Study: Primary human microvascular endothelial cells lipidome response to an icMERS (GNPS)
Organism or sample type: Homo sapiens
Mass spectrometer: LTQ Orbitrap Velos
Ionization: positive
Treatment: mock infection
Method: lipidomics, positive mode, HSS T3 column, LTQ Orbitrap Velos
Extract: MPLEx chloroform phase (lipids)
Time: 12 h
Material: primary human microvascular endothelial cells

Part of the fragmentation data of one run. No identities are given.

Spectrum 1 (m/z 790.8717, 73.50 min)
m/z 534.1191=5.15 534.7405=81.69 535.7938=7.32 538.7626=4.06 562.7517=5.78 773.0156=100.00 774.0320=16.01.

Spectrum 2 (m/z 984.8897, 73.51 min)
m/z 573.5295=1.02 575.5884=2.73 577.6274=9.14 599.5966=2.86 601.6127=18.37 603.6080=8.32 605.6498=13.65 629.6589=33.67 631.7114=5.62 633.6879=6.56 657.6960=25.10 659.6890=11.10 661.7584=9.30 683.7399=17.20 685.7361=48.68 687.7534=29.52 711.7397=14.60 713.7521=7.64 715.7721=9.45 949.3639=1.54 950.0287=15.67 966.3304=1.13 967.3713=12.51 968.0363=100.00.

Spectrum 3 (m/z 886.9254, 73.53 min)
m/z 184.1001=2.88 589.8317=2.03 602.7854=1.76 604.8294=1.88 607.7304=1.78 618.9181=2.14 622.8521=2.71 631.8487=1.88 732.9668=2.71 745.0520=2.45 812.0121=2.34 814.1080=3.25 815.0484=1.90 828.1159=3.57 828.9670=2.89 830.0237=3.26 831.9253=9.33 834.1030=2.43 835.0461=3.69 846.0722=3.22 852.0305=18.38 853.0313=18.58 854.0895=4.31 856.1251=2.15 860.1233=2.84 869.1742=5.13 870.0494=86.82 871.0234=100.00.

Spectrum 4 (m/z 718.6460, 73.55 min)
m/z 183.9129=3.75 340.3845=6.57 364.4164=3.43 369.3406=100.00 392.4506=7.94 393.4151=5.31 394.3751=5.69 434.4824=12.30 435.4868=19.03 436.4884=9.73 450.5354=3.18 452.4772=2.41 564.7521=2.53 577.5693=8.09 658.7865=3.77 660.8063=2.39 672.8317=3.68 673.7993=3.96 674.7779=3.80 682.8580=2.55 684.8342=5.64 687.8594=6.19 688.8400=3.64 689.8574=5.35 690.8192=3.42 699.7548=8.98 700.7911=32.57 701.7870=23.43.

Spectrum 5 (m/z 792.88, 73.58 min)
m/z 535.0451=30.19 535.9889=53.11 563.8694=4.86 773.5961=9.97 774.2280=100.00.

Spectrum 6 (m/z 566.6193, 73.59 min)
m/z 244.2832=3.46 272.3215=10.97 282.2970=100.00 282.9224=2.79 286.3267=9.80 300.3181=10.20 310.3224=5.25 328.3699=2.20 352.4070=5.45 354.3970=2.24 356.3338=1.25 366.4229=1.81 370.4327=1.28 394.4458=6.87 396.4713=3.01 412.4413=1.62 436.4719=41.97 437.1499=1.55 438.4821=4.02 454.5091=1.58 478.5542=21.30 496.5913=1.43 510.5471=1.25 520.5869=1.95 522.5997=1.78 548.6241=3.06.

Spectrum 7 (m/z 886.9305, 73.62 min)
m/z 184.1533=1.71 564.7122=1.59 576.6357=2.22 602.6671=2.32 603.7451=1.85 604.6718=1.55 616.6865=1.36 618.6857=2.90 620.7095=1.34 630.9557=1.31 742.9591=1.47 743.9722=5.05 812.9781=3.22 826.9739=2.80 829.0715=4.72 830.1335=1.91 830.9741=17.75 834.0425=2.95 841.1075=2.53 844.9842=2.03 850.4820=1.25 851.0969=7.00 851.9834=19.50 853.1379=1.23 855.1492=2.59 859.1816=2.16 868.9651=64.50 869.9597=100.00.

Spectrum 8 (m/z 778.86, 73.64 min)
m/z 169.2071=1.85 171.1926=1.25 197.2250=1.73 203.2014=1.65 300.3619=1.43 356.3986=15.95 357.3572=1.15 370.4244=3.91 371.4147=7.48 372.3999=10.10 390.3463=1.76 392.3617=2.58 414.4941=1.01 648.7313=1.59 649.7654=1.32 674.9284=1.42 743.6694=2.34 759.3320=1.21 760.0407=5.53 761.0601=28.17 761.9152=100.00.

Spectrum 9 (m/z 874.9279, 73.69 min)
m/z 550.6556=1.43 575.5701=2.86 577.5571=2.08 601.6637=2.83 603.6436=1.35 689.7679=1.08 781.9246=1.35 801.0640=3.72 821.9955=11.35 839.9396=100.00 856.1654=2.52 857.0970=15.66 857.9890=25.05.

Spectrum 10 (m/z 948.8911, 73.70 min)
m/z 564.6303=1.06 591.5831=1.04 592.6412=2.10 593.6265=9.59 619.6211=2.48 620.6731=2.75 621.6422=3.15 633.6292=19.01 635.6301=1.01 645.6609=1.05 646.9718=6.12 647.7111=100.00 648.6805=6.67 649.6591=56.30 650.5673=1.20 661.6671=2.09 662.6621=1.06 674.6790=1.34 675.6962=9.91 676.7010=1.42 677.7298=1.33 688.8019=1.45 689.7011=1.98 892.8824=1.09 914.1406=2.17 930.1405=1.24 931.0874=2.88 932.0056=4.93.

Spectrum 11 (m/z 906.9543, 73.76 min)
m/z 551.5852=6.50 577.6001=11.38 578.5125=3.52 579.6661=10.16 604.6721=2.97 605.6422=100.00 606.6182=8.53 607.6486=40.09 633.6486=23.33 634.8753=2.85 635.6740=9.40 649.6982=2.03 661.7198=4.15 663.8572=3.24 800.0079=4.26 818.9583=3.92 824.0918=3.46 836.0330=3.38 841.9320=12.54 844.0523=2.13 850.8905=2.66 854.0903=11.45 857.9236=3.86 871.1345=4.25 872.0142=13.79 888.1460=4.48 889.0830=30.69 890.0988=13.06.

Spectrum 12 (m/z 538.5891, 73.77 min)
m/z 118.1224=1.09 160.1692=4.23 282.3147=1.15 300.3253=17.86 338.3773=33.94 342.3721=4.30 352.3936=1.97 356.3880=100.00 370.4034=1.84 384.4192=6.20 408.4557=3.28 410.4710=1.97 412.4508=1.56 426.4656=10.44 450.5020=1.53 468.5111=1.06 482.5281=5.43 538.5850=4.88.
